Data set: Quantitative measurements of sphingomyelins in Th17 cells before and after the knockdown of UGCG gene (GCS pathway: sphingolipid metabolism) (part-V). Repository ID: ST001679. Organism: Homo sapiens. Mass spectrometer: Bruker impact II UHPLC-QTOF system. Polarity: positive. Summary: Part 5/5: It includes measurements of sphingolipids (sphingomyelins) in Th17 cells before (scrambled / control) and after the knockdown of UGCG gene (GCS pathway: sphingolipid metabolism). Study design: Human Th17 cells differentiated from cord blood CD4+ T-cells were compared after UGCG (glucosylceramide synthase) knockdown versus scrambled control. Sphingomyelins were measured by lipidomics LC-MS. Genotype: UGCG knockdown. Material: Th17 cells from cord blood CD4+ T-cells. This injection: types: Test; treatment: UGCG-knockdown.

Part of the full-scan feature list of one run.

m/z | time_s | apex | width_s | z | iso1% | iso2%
458.344 | 181 | 8.0e3 | 6 | - | - | -
311.291 | 182 | 6.5e3 | 7 | 1 | 27 | -
284.328 | 183 | 9.0e3 | 5 | 1 | 24 | -
371.360 | 185 | 1.6e4 | 4 | 1 | 25 | 5
569.495 | 185 | 1.4e4 | 4 | 1 | 38 | 8
386.209 | 185 | 6.7e3 | 5 | - | - | -
688.515 | 185 | 8.0e3 | 6 | 1 | 35 | 10
644.489 | 186 | 1.1e4 | 6 | 1 | 37 | 10
357.344 | 186 | 8.7e3 | 4 | 1 | 24 | -
343.328 | 186 | 5.8e3 | 4 | 1 | 20 | -
600.463 | 187 | 1.6e4 | 6 | 1 | 33 | 8
368.216 | 187 | 1.2e4 | 9 | 1 | 24 | -
556.437 | 188 | 2.1e4 | 7 | 1 | 33 | 7
382.234 | 189 | 5.9e3 | 5 | 1 | 29 | -
398.209 | 189 | 5.2e3 | 5 | 1 | 30 | -
512.411 | 189 | 2.5e4 | 6 | 1 | 29 | 6
468.385 | 190 | 2.8e4 | 6 | 1 | 27 | 5
402.354 | 190 | 1.1e4 | 5 | 1 | 28 | -
359.158 | 190 | 6.2e3 | 5 | 1 | 24 | -
321.203 | 190 | 5.5e3 | 5 | 1 | 27 | -
496.335 | 192 | 2.6e4 | 4 | 1 | 29 | 5
424.359 | 192 | 2.4e4 | 6 | 1 | 25 | 5
702.530 | 192 | 7.3e3 | 10 | 1 | 45 | 15
658.505 | 192 | 1.1e4 | 9 | 1 | 39 | 11
380.333 | 193 | 1.3e4 | 5 | 1 | 25 | 9
360.359 | 194 | 2.0e4 | 5 | 1 | 29 | 5
614.479 | 194 | 1.7e4 | 7 | 1 | 35 | 9
363.307 | 194 | 1.3e4 | 5 | 1 | 26 | -
319.281 | 195 | 1.5e4 | 6 | 1 | 24 | 3
336.307 | 195 | 5.8e3 | 6 | 1 | 25 | -
522.351 | 195 | 5.2e3 | 4 | 1 | 35 | 10
570.453 | 195 | 2.5e4 | 6 | 1 | 31 | 8
526.427 | 196 | 2.8e4 | 7 | 1 | 31 | 6
275.255 | 196 | 1.3e4 | 6 | 1 | 18 | -
695.386 | 196 | 1.1e4 | 4 | 1 | 46 | 16
297.237 | 196 | 5.6e3 | 5 | 1 | 20 | -
482.401 | 198 | 2.8e4 | 7 | 1 | 29 | 6
666.429 | 198 | 9.8e3 | 5 | 1 | 40 | 12
438.375 | 199 | 2.8e4 | 6 | 1 | 22 | 5
315.250 | 199 | 5.3e3 | 5 | 1 | 19 | -
394.349 | 200 | 1.2e4 | 7 | 1 | 26 | 5
377.322 | 201 | 8.8e3 | 6 | 1 | 25 | -
482.356 | 202 | 1.0e4 | 5 | 1 | 27 | 7
438.294 | 204 | 7.4e3 | 4 | 1 | 25 | -
328.263 | 206 | 1.1e6 | 4 | 1 | 24 | 5
346.274 | 206 | 1.1e6 | 5 | 1 | 25 | 5
368.256 | 206 | 6.6e5 | 6 | 1 | 25 | 5
286.216 | 206 | 2.3e5 | 5 | 1 | 20 | 4
304.227 | 206 | 1.9e5 | 5 | 1 | 19 | 4
713.523 | 206 | 1.3e5 | 5 | 1 | 49 | 18
408.195 | 206 | 6.5e4 | 6 | 1 | 25 | 51
230.209 | 206 | 1.7e4 | 5 | 1 | 17 | -
739.520 | 206 | 1.5e4 | 5 | 1 | 52 | 32
384.229 | 206 | 2.6e5 | 8 | 1 | 25 | 13
412.262 | 206 | 1.1e4 | 7 | - | - | -
755.494 | 206 | 9.2e3 | 5 | 1 | 56 | 33
650.434 | 207 | 2.8e4 | 6 | 1 | 39 | 10
371.098 | 209 | 1.2e4 | 4 | 1 | 39 | 20
353.338 | 209 | 5.6e3 | 5 | 1 | 26 | -
672.520 | 209 | 7.8e3 | 5 | 1 | 40 | 11
628.494 | 211 | 1.1e4 | 5 | 1 | 38 | 10
584.469 | 212 | 1.3e4 | 5 | 1 | 41 | 9
430.385 | 213 | 1.0e4 | 5 | 1 | 31 | -
540.443 | 214 | 1.6e4 | 6 | 1 | 34 | 7
524.367 | 215 | 1.7e4 | 4 | 1 | 36 | 8
496.417 | 216 | 1.7e4 | 6 | 1 | 33 | 7
256.261 | 217 | 2.2e4 | 5 | 1 | 18 | -
371.098 | 217 | 8.6e3 | 4 | 1 | 32 | 20
452.391 | 218 | 1.5e4 | 5 | 1 | 27 | 6
272.255 | 218 | 7.2e3 | 4 | 1 | 18 | -
230.209 | 218 | 5.2e3 | 5 | 1 | 16 | -
678.466 | 219 | 1.0e4 | 6 | 1 | 46 | -
325.318 | 219 | 6.7e3 | 5 | 1 | 18 | -
482.320 | 220 | 9.0e3 | 4 | 1 | 32 | 8
408.365 | 220 | 8.5e3 | 5 | 1 | 29 | 7
391.338 | 220 | 6.4e3 | 5 | 1 | 25 | 7
694.460 | 221 | 9.7e3 | 5 | 1 | 43 | 13
369.237 | 221 | 9.5e3 | 4 | 1 | 24 | 17
353.263 | 221 | 6.5e3 | 4 | 1 | 21 | -
364.338 | 222 | 6.1e3 | 5 | 1 | 24 | -
347.312 | 223 | 9.4e3 | 5 | 1 | 25 | 5
303.286 | 225 | 9.4e3 | 5 | 1 | 21 | -
703.533 | 230 | 5.6e3 | 6 | 1 | 47 | 17
678.466 | 231 | 1.8e4 | 6 | 1 | 41 | 12
458.248 | 231 | 6.9e3 | 4 | 1 | 29 | 18
340.390 | 231 | 6.1e3 | 5 | 1 | 25 | -
628.190 | 232 | 1.2e4 | 4 | 1 | 64 | 43
317.302 | 237 | 1.0e4 | 9 | 1 | 32 | -
284.292 | 239 | 8.3e3 | 10 | 1 | 20 | -
408.195 | 242 | 7.9e3 | 5 | 1 | 24 | 50
703.504 | 242 | 6.8e3 | 5 | 2 | 79 | -
339.284 | 242 | 1.2e4 | 4 | 1 | 22 | -
681.491 | 243 | 8.4e3 | 5 | 2 | 81 | -
355.258 | 243 | 7.5e3 | 4 | 1 | 20 | 7
568.474 | 243 | 5.2e3 | 5 | 1 | 30 | -
659.478 | 244 | 9.9e3 | 5 | 2 | 69 | -
445.116 | 245 | 1.4e4 | 4 | 1 | 44 | 26
637.465 | 245 | 9.7e3 | 5 | 2 | 69 | -
524.448 | 245 | 5.3e3 | 5 | 1 | 36 | -
615.452 | 247 | 1.1e4 | 5 | 2 | 64 | -
494.229 | 247 | 8.7e4 | 5 | 1 | 28 | 45
279.156 | 247 | 5.1e4 | 4 | 1 | 17 | 2
375.344 | 247 | 1.3e4 | 6 | 1 | 27 | 6
470.229 | 247 | 6.9e3 | 5 | 1 | 31 | 52
450.354 | 247 | 6.0e3 | 4 | 1 | 33 | 10
453.202 | 247 | 5.4e3 | 5 | 1 | 31 | 48
429.237 | 248 | 2.9e5 | 5 | 1 | 28 | 10
391.281 | 248 | 2.7e5 | 4 | 1 | 26 | -
413.263 | 248 | 1.3e5 | 5 | 1 | 27 | 4
803.538 | 248 | 7.8e4 | 4 | 1 | 54 | 16
261.146 | 248 | 1.6e4 | 4 | 1 | 18 | 3
758.531 | 248 | 1.2e4 | 6 | 1 | 58 | 20
593.438 | 248 | 1.1e4 | 5 | 2 | 69 | -
571.425 | 250 | 1.0e4 | 5 | 2 | 56 | -
371.312 | 251 | 1.9e4 | 4 | 1 | 26 | 4
409.268 | 251 | 1.7e4 | 4 | 1 | 23 | 12
393.291 | 251 | 1.6e4 | 7 | 1 | 22 | 4
549.412 | 251 | 8.8e3 | 5 | 2 | 66 | -
397.268 | 251 | 7.7e3 | 4 | 1 | 28 | 12
381.294 | 252 | 5.4e3 | 4 | 1 | 27 | -
955.561 | 253 | 2.5e4 | 4 | 1 | 69 | 26
527.399 | 253 | 6.6e3 | 5 | 2 | 64 | -
934.632 | 253 | 6.6e3 | 4 | 1 | 66 | 27
505.386 | 254 | 5.4e3 | 4 | 2 | 53 | -
328.263 | 255 | 1.3e5 | 6 | 1 | 24 | 5
410.303 | 255 | 2.9e4 | 5 | 1 | 29 | 6
450.242 | 255 | 1.2e4 | 5 | 1 | 29 | 54
426.277 | 256 | 3.5e4 | 6 | 1 | 30 | 13
622.440 | 257 | 1.0e4 | 4 | 1 | 34 | 9
702.209 | 258 | 1.5e4 | 4 | 1 | 67 | 51
648.455 | 258 | 5.2e3 | 5 | 1 | 38 | 12
368.422 | 260 | 3.6e4 | 4 | 1 | 24 | 3
459.299 | 261 | 5.4e3 | 4 | 1 | 38 | -
822.476 | 262 | 8.5e3 | 4 | 1 | 55 | 26
457.268 | 273 | 1.2e4 | 15 | 1 | 29 | 11
596.219 | 274 | 1.5e4 | 4 | 1 | 52 | 35
419.312 | 274 | 7.8e3 | 14 | 1 | 34 | -
338.338 | 276 | 1.6e5 | 4 | 1 | 25 | 3
376.294 | 276 | 5.1e4 | 4 | 1 | 26 | 8
360.320 | 276 | 5.0e4 | 4 | 1 | 27 | 3
400.260 | 276 | 4.9e4 | 4 | 1 | 25 | 47
675.671 | 276 | 6.6e3 | 4 | 1 | 52 | 14
441.294 | 277 | 6.0e3 | 13 | 1 | 29 | -
470.417 | 281 | 1.7e4 | 5 | 1 | 30 | 7
508.372 | 281 | 3.6e4 | 4 | 1 | 30 | 10
492.399 | 281 | 1.9e4 | 4 | 1 | 34 | 7
509.320 | 281 | 1.5e4 | 5 | 1 | 33 | 10
488.391 | 281 | 8.4e3 | 4 | 1 | 31 | 7
776.227 | 284 | 1.1e4 | 4 | 1 | 72 | 57
650.471 | 285 | 1.2e4 | 5 | 1 | 38 | 11
507.322 | 288 | 6.2e3 | 5 | 1 | 38 | -
676.487 | 291 | 7.2e3 | 10 | 1 | 48 | -
670.238 | 304 | 1.4e4 | 4 | 1 | 62 | 49
485.299 | 304 | 1.5e4 | 5 | 1 | 33 | 14
447.343 | 304 | 8.8e3 | 5 | 1 | 37 | -
469.325 | 304 | 5.3e3 | 5 | 1 | 38 | 13
686.178 | 309 | 5.2e3 | 5 | 1 | 56 | 40
850.245 | 311 | 7.2e3 | 4 | 1 | 84 | 76
537.351 | 311 | 2.6e4 | 4 | 1 | 28 | 12
516.422 | 311 | 1.2e4 | 4 | 1 | 38 | 7
521.376 | 311 | 5.4e3 | 4 | 1 | 34 | 6
489.311 | 316 | 5.8e3 | 8 | 1 | 33 | 52
678.502 | 317 | 1.6e5 | 4 | 1 | 40 | 10
569.359 | 317 | 1.9e4 | 5 | 1 | 35 | 16
1215.730 | 317 | 1.3e4 | 4 | 1 | 73 | 42
531.404 | 317 | 1.2e4 | 4 | 1 | 34 | 10
553.385 | 317 | 1.0e4 | 4 | 1 | 36 | 10
716.458 | 317 | 1.0e4 | 5 | 1 | 41 | 15
700.484 | 317 | 7.3e3 | 4 | 1 | 42 | 13
704.517 | 318 | 1.2e5 | 9 | 1 | 42 | 11
726.499 | 318 | 5.8e3 | 9 | 1 | 53 | 18
675.539 | 318 | 3.0e4 | 5 | 1 | 42 | 10
383.328 | 321 | 5.9e3 | 6 | 1 | 34 | -
742.473 | 323 | 8.9e3 | 9 | 1 | 45 | -
730.533 | 323 | 6.5e4 | 9 | 1 | 43 | 11
955.748 | 324 | 1.1e4 | 4 | 1 | 60 | 22
971.722 | 324 | 1.6e4 | 4 | 1 | 63 | 26
756.549 | 325 | 1.6e4 | 10 | - | - | -
688.487 | 327 | 5.3e3 | 8 | 1 | 45 | 21
773.491 | 328 | 1.1e4 | 5 | 1 | 57 | 31
789.465 | 328 | 7.1e3 | 5 | 1 | 54 | 31
757.552 | 328 | 6.9e3 | 10 | - | - | -
701.555 | 328 | 6.2e3 | 5 | 1 | 51 | -
733.499 | 329 | 8.3e3 | 5 | 1 | 55 | 24
744.256 | 332 | 1.1e4 | 4 | 1 | 70 | 54
692.518 | 333 | 6.7e3 | 4 | 1 | 41 | 12
718.533 | 334 | 5.2e3 | 6 | 1 | 45 | 14
689.555 | 336 | 1.1e4 | 5 | 1 | 49 | -
664.523 | 336 | 6.4e3 | 4 | 1 | 41 | 9
593.500 | 336 | 6.1e3 | 5 | 1 | 42 | 13
565.383 | 340 | 1.5e4 | 4 | 1 | 32 | 14
544.453 | 340 | 6.5e3 | 4 | 1 | 41 | 8
808.580 | 344 | 1.2e4 | 6 | 1 | 51 | 17
782.565 | 345 | 3.3e4 | 5 | 1 | 48 | -
384.230 | 345 | 3.7e4 | 114 | - | - | -
640.583 | 345 | 7.2e3 | 5 | 1 | 44 | 15
386.229 | 345 | 5.6e3 | 106 | - | - | -
383.328 | 345 | 5.5e3 | 6 | 1 | 32 | -
368.256 | 346 | 5.7e4 | 27 | 1 | 24 | 6
369.348 | 347 | 2.0e5 | 4 | 1 | 30 | 5
864.489 | 347 | 1.7e4 | 4 | 1 | 44 | 15
880.462 | 347 | 1.2e4 | 5 | 1 | 49 | 18
706.533 | 348 | 1.2e6 | 4 | 1 | 42 | 10
732.549 | 348 | 1.0e6 | 5 | 1 | 44 | 11
758.564 | 348 | 2.3e5 | 9 | 1 | 47 | 12
728.515 | 348 | 1.1e5 | 4 | 1 | 43 | 10
744.489 | 348 | 9.9e4 | 4 | 1 | 41 | 17
754.531 | 348 | 8.7e4 | 5 | 1 | 44 | 11
768.455 | 348 | 2.2e4 | 4 | 1 | 38 | 48
890.504 | 348 | 1.1e4 | 9 | 1 | 51 | 15
906.477 | 348 | 8.3e3 | 9 | 1 | 47 | 22
812.477 | 348 | 6.7e3 | 5 | 1 | 56 | 25
836.441 | 348 | 6.0e3 | 5 | 1 | 42 | 55
838.492 | 348 | 5.8e3 | 9 | 1 | 54 | 25
844.608 | 348 | 5.7e3 | 4 | 1 | 48 | -
862.458 | 348 | 5.5e3 | 8 | 1 | 52 | -
770.505 | 348 | 8.2e4 | 8 | 1 | 43 | 16
794.470 | 348 | 3.2e4 | 8 | 1 | 45 | 50
862.619 | 348 | 1.5e4 | 4 | 1 | 53 | 17
822.520 | 348 | 1.5e4 | 9 | 1 | 50 | 15
703.570 | 351 | 8.6e5 | 5 | 1 | 44 | 10
741.525 | 351 | 7.0e4 | 4 | 1 | 45 | 14
766.533 | 351 | 1.9e4 | 6 | 1 | 50 | 16
765.491 | 351 | 1.5e4 | 5 | 1 | 42 | 49
793.540 | 351 | 8.7e3 | 4 | 1 | 41 | 14
861.526 | 351 | 6.6e3 | 5 | 1 | 41 | 14
833.478 | 351 | 5.7e3 | 4 | 1 | 51 | 56
725.552 | 352 | 9.8e4 | 4 | 1 | 44 | 10
784.580 | 352 | 6.0e4 | 9 | 1 | 48 | 13
796.517 | 352 | 2.6e4 | 9 | 1 | 46 | 20
740.518 | 352 | 2.1e4 | 4 | - | - | -
780.546 | 352 | 2.0e4 | 9 | 1 | 54 | -
343.283 | 352 | 1.1e4 | 5 | 2 | 54 | -
820.486 | 352 | 1.1e4 | 8 | 1 | 48 | 58
806.562 | 352 | 5.8e3 | 6 | 1 | 52 | -
823.528 | 352 | 5.8e3 | 4 | 1 | 42 | 19
638.265 | 352 | 5.5e3 | 4 | 1 | 64 | 46
627.530 | 353 | 1.7e4 | 4 | 1 | 45 | -
748.523 | 353 | 8.0e3 | 4 | 1 | 54 | 16
664.486 | 355 | 6.2e3 | 5 | 1 | 41 | 15
690.502 | 356 | 4.0e4 | 5 | 1 | 41 | 10
716.518 | 356 | 3.9e4 | 7 | 1 | 43 | 13
603.531 | 356 | 1.2e4 | 10 | 1 | 45 | 12
577.515 | 356 | 2.1e4 | 10 | 1 | 39 | 10
810.596 | 356 | 1.5e4 | 5 | 1 | 49 | 15
819.275 | 356 | 6.0e3 | 4 | 1 | 76 | 35
513.367 | 356 | 5.4e3 | 4 | 1 | 31 | 13
818.274 | 357 | 7.0e3 | 4 | - | - | -
522.593 | 358 | 8.7e3 | 4 | 1 | 37 | 10
742.533 | 359 | 2.0e4 | 9 | - | - | -
385.233 | 359 | 9.5e3 | 113 | - | - | -
690.537 | 361 | 5.8e3 | 4 | 1 | 43 | -
768.585 | 362 | 1.0e4 | 4 | 1 | 47 | 15
746.565 | 362 | 1.8e4 | 5 | 1 | 48 | 16
720.549 | 363 | 3.0e4 | 4 | 1 | 45 | -
705.586 | 363 | 8.1e4 | 5 | 1 | 43 | 10
750.539 | 363 | 1.6e4 | 4 | 1 | 48 | 14
743.538 | 364 | 1.0e4 | 10 | 1 | 37 | 14
727.567 | 364 | 7.2e3 | 5 | 1 | 48 | -
724.523 | 364 | 6.2e4 | 4 | 1 | 45 | 11
768.549 | 364 | 1.4e4 | 5 | - | - | -
610.180 | 364 | 1.3e4 | 4 | 1 | 58 | 41
408.196 | 364 | 6.4e3 | 41 | 1 | 26 | 63
746.505 | 364 | 5.8e3 | 4 | 1 | 45 | -
629.546 | 365 | 8.1e3 | 5 | 1 | 45 | 13
692.555 | 366 | 1.1e5 | 4 | 1 | 40 | 10
755.542 | 366 | 1.1e4 | 4 | - | - | -
730.510 | 366 | 9.4e3 | 3 | 1 | 44 | 17
714.536 | 366 | 8.2e3 | 4 | 1 | 43 | -
756.533 | 366 | 6.7e3 | 3 | 1 | 49 | 34
717.586 | 367 | 4.1e5 | 5 | 1 | 49 | 12
739.568 | 367 | 2.5e4 | 4 | 1 | 46 | 13
350.291 | 367 | 5.5e3 | 4 | 2 | 51 | -
783.424 | 367 | 8.2e3 | 6 | 1 | 50 | 50
792.550 | 368 | 8.0e3 | 4 | 1 | 57 | -
663.449 | 368 | 1.4e6 | 4 | 1 | 46 | 11
766.397 | 368 | 2.1e5 | 5 | 1 | 48 | 53
721.502 | 368 | 1.4e5 | 5 | 1 | 54 | 15
685.431 | 368 | 1.1e5 | 5 | 1 | 47 | 12
736.538 | 368 | 7.9e4 | 5 | 1 | 50 | 13
820.595 | 368 | 3.0e4 | 5 | 1 | 57 | 18
708.507 | 368 | 2.3e4 | 5 | 1 | 52 | 13
680.476 | 368 | 1.4e4 | 4 | 1 | 45 | 10
742.397 | 368 | 1.4e4 | 5 | 1 | 53 | 55
607.387 | 368 | 1.4e4 | 4 | 1 | 45 | 11
1347.862 | 368 | 5.3e3 | 4 | 1 | 87 | 42
701.405 | 369 | 3.5e5 | 5 | 1 | 46 | 16
1030.695 | 369 | 1.5e4 | 6 | 1 | 73 | 31
1363.836 | 369 | 8.1e3 | 4 | 1 | 89 | 46
744.586 | 369 | 1.3e4 | 6 | 1 | 51 | -
674.508 | 370 | 1.9e4 | 5 | 1 | 41 | 10
718.572 | 370 | 7.1e4 | 3 | 1 | 45 | -
810.595 | 371 | 1.9e4 | 5 | 1 | 51 | -
668.614 | 372 | 9.9e3 | 5 | 1 | 49 | 13
515.409 | 372 | 1.8e4 | 4 | 1 | 34 | 10
553.365 | 373 | 2.6e4 | 4 | 1 | 32 | 14
537.391 | 373 | 1.5e4 | 4 | 1 | 36 | 10
577.331 | 373 | 1.3e4 | 4 | 1 | 36 | 56
532.436 | 373 | 7.9e3 | 4 | 1 | 33 | 9
790.768 | 373 | 7.3e3 | 5 | 1 | 78 | 30
700.523 | 373 | 9.6e3 | 5 | 1 | 49 | 23
770.601 | 374 | 6.3e3 | 5 | 1 | 49 | 21
629.546 | 374 | 7.4e3 | 5 | 1 | 47 | 13
786.596 | 375 | 2.2e5 | 6 | 1 | 49 | 13
760.581 | 375 | 1.3e6 | 5 | 1 | 46 | 12
782.562 | 375 | 1.1e5 | 5 | 1 | 45 | 12
798.536 | 375 | 9.3e4 | 5 | 1 | 45 | 18
822.502 | 375 | 4.3e4 | 5 | 1 | 52 | 54
808.578 | 375 | 1.8e4 | 5 | 1 | 50 | -
850.549 | 375 | 1.6e4 | 5 | 1 | 47 | 14
918.535 | 375 | 1.1e4 | 5 | 1 | 51 | 17
848.517 | 375 | 8.2e3 | 6 | 1 | 57 | -
934.509 | 375 | 8.2e3 | 5 | 1 | 51 | 19
890.488 | 375 | 5.9e3 | 4 | 1 | 48 | -
866.523 | 375 | 5.7e3 | 5 | 1 | 53 | 26
824.545 | 376 | 1.8e4 | 6 | 1 | 50 | 20
734.565 | 376 | 1.1e6 | 4 | 1 | 44 | 11
756.547 | 376 | 8.9e4 | 4 | 1 | 42 | 11
772.521 | 376 | 7.1e4 | 4 | 1 | 46 | 18
796.487 | 376 | 1.9e4 | 4 | 1 | 49 | 60
892.521 | 376 | 1.0e4 | 5 | 1 | 49 | 14
794.565 | 376 | 9.1e3 | 4 | 1 | 50 | 18
908.493 | 376 | 6.1e3 | 4 | 1 | 52 | 26
726.540 | 377 | 1.4e4 | 4 | 1 | 45 | 13
712.285 | 378 | 5.5e3 | 4 | 1 | 69 | 53
768.550 | 378 | 8.6e4 | 4 | 1 | 48 | -
735.454 | 378 | 8.9e3 | 4 | 1 | 54 | 63
790.531 | 378 | 8.4e3 | 4 | 1 | 53 | 14
695.515 | 379 | 7.6e4 | 4 | 1 | 50 | 18
711.488 | 379 | 5.8e4 | 4 | 1 | 48 | 24
560.498 | 379 | 9.0e3 | 4 | 1 | 37 | 9
520.505 | 379 | 1.4e4 | 4 | 1 | 38 | 9
576.472 | 379 | 7.8e3 | 4 | 1 | 41 | 15
551.383 | 380 | 5.7e3 | 6 | 1 | 44 | -
731.601 | 381 | 7.9e4 | 5 | 1 | 48 | 12
744.549 | 382 | 7.7e4 | 7 | 1 | 46 | 14
752.554 | 382 | 2.4e4 | 4 | 1 | 48 | 14
605.546 | 382 | 2.3e4 | 5 | 1 | 43 | 11
766.531 | 382 | 8.4e3 | 7 | 1 | 49 | -
782.374 | 383 | 2.7e5 | 4 | 1 | 51 | 59
718.534 | 383 | 1.6e5 | 4 | 1 | 41 | 11
679.427 | 383 | 7.6e4 | 4 | 1 | 48 | 14
717.382 | 383 | 2.5e4 | 4 | 1 | 48 | 21
758.375 | 383 | 2.0e4 | 4 | 1 | 50 | 63
812.612 | 383 | 1.9e4 | 5 | 1 | 50 | 16
623.364 | 383 | 1.6e4 | 4 | 1 | 41 | 12
740.516 | 383 | 1.5e4 | 4 | 1 | 43 | 13
741.348 | 383 | 1.4e4 | 4 | 1 | 48 | 58
550.625 | 383 | 7.3e3 | 4 | 1 | 41 | -
799.401 | 383 | 5.9e3 | 5 | 1 | 43 | 69
692.518 | 384 | 1.7e4 | 4 | 1 | 44 | 13
748.581 | 384 | 1.6e4 | 10 | 1 | 44 | -
684.199 | 384 | 1.4e5 | 4 | 1 | 66 | 49
631.562 | 384 | 7.4e3 | 7 | 1 | 47 | 13
369.349 | 385 | 2.9e4 | 6 | 1 | 31 | -
726.539 | 386 | 7.5e3 | 4 | 1 | 43 | -
774.596 | 388 | 9.2e3 | 8 | 1 | 44 | 13
718.570 | 388 | 1.6e4 | 4 | 1 | 47 | -
537.532 | 389 | 6.4e3 | 4 | 1 | 33 | -
770.565 | 390 | 2.6e4 | 4 | 1 | 50 | 12
565.398 | 390 | 1.5e4 | 5 | 1 | 44 | 17
752.555 | 390 | 1.3e4 | 4 | 1 | 50 | -
746.602 | 391 | 7.4e4 | 5 | 1 | 45 | 13
733.616 | 392 | 6.0e3 | 5 | 1 | 41 | 14
720.586 | 393 | 2.0e5 | 4 | 1 | 43 | 11
742.568 | 393 | 1.1e4 | 5 | 1 | 44 | 16
758.541 | 393 | 1.1e4 | 5 | 1 | 44 | 22
605.452 | 393 | 5.8e3 | 6 | 1 | 42 | 20
579.434 | 394 | 7.2e3 | 4 | - | - | -
647.461 | 394 | 6.8e3 | 6 | 1 | 45 | 19
796.580 | 395 | 1.1e4 | 4 | 1 | 51 | 16
600.516 | 395 | 7.3e3 | 5 | 1 | 54 | 11
702.539 | 395 | 5.0e4 | 5 | 1 | 46 | 12
621.445 | 395 | 1.5e4 | 5 | 1 | 42 | 17
724.521 | 395 | 6.3e3 | 4 | 1 | 48 | 15
676.524 | 397 | 7.4e3 | 4 | 1 | 41 | -
770.564 | 398 | 7.0e3 | 4 | 1 | 43 | 16
728.555 | 399 | 6.8e3 | 8 | - | - | -
814.627 | 399 | 1.4e4 | 7 | 1 | 54 | 16
569.429 | 400 | 1.5e5 | 4 | 1 | 38 | 12
548.500 | 400 | 1.3e5 | 4 | 1 | 39 | 7
475.411 | 400 | 2.9e4 | 4 | 1 | 32 | 6
553.455 | 400 | 2.4e4 | 4 | 1 | 39 | 8
419.349 | 400 | 2.4e4 | 4 | 1 | 25 | 5
593.395 | 400 | 1.9e4 | 4 | 1 | 39 | 49
634.422 | 400 | 1.9e4 | 4 | 1 | 43 | 52
531.474 | 400 | 8.6e3 | 4 | 1 | 48 | 10
788.612 | 400 | 2.0e5 | 5 | 1 | 48 | 13
369.349 | 400 | 3.1e4 | 10 | 1 | 29 | -
563.440 | 400 | 1.7e4 | 6 | 1 | 40 | 10
826.567 | 400 | 6.4e3 | 5 | 1 | 62 | 24
579.414 | 401 | 4.4e4 | 7 | 1 | 41 | 14
810.593 | 401 | 9.7e3 | 5 | 1 | 55 | 17
762.596 | 402 | 1.7e5 | 4 | 1 | 46 | 12
703.571 | 402 | 9.7e3 | 185 | - | - | -
784.578 | 402 | 8.5e3 | 4 | 1 | 53 | 19
800.552 | 402 | 6.6e3 | 5 | 1 | 43 | 22
754.571 | 403 | 5.7e3 | 5 | 1 | 51 | 21
811.664 | 403 | 2.0e4 | 5 | 1 | 56 | 16
628.371 | 403 | 6.5e3 | 5 | 1 | 45 | 10
